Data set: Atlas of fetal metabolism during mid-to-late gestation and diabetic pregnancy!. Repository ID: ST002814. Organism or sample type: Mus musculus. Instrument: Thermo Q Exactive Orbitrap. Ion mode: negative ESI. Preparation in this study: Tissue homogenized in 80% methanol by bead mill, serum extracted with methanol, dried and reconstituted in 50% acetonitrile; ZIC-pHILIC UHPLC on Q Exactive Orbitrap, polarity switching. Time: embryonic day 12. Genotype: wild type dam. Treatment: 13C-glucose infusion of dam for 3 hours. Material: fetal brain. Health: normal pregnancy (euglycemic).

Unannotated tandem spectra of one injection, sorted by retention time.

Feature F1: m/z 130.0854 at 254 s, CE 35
strong (>30%): 130.085
medium (5-30%): 88.039
weak (<5%): 58.028 87.043

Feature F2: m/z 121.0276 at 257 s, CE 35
strong (>30%): 121.028
medium (5-30%): 93.033
weak (<5%): 79.956 108.020

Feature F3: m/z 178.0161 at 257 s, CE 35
strong (>30%): 178.016
medium (5-30%): 70.028 79.956 80.963 106.979 150.021
weak (<5%): 60.991 94.979 96.033 114.054 121.990 133.990 134.034 148.999

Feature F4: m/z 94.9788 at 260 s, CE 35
strong (>30%): 76.968 94.979

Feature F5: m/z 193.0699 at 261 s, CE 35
strong (>30%): 59.012 71.012 73.028 83.012 85.028 101.023 118.029
medium (5-30%): 57.033 72.991 74.022 99.007 113.023
weak (<5%): 87.007 111.007 161.043

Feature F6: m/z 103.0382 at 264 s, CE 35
strong (>30%): 73.028
medium (5-30%): 57.033 59.012 59.023 60.007 103.038

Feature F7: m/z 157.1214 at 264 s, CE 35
strong (>30%): 59.012 157.122
medium (5-30%): 90.969 113.059
weak (<5%): 97.064 113.025 134.022

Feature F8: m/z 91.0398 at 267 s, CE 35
strong (>30%): 59.012 73.019 74.022 74.989 89.014
medium (5-30%): 72.992 89.023

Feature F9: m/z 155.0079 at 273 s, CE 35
strong (>30%): 111.018
medium (5-30%): 112.022

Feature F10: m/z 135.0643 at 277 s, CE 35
strong (>30%): 87.043 109.940
medium (5-30%): 55.017 63.961 69.033 71.012 73.028 75.007 85.028 90.970 92.024 135.064
weak (<5%): 94.979

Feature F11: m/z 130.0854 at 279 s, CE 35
strong (>30%): 130.085
weak (<5%): 84.080

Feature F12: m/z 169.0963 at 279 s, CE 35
strong (>30%): 169.096
medium (5-30%): 71.012 125.095 130.086
weak (<5%): 79.955 94.979
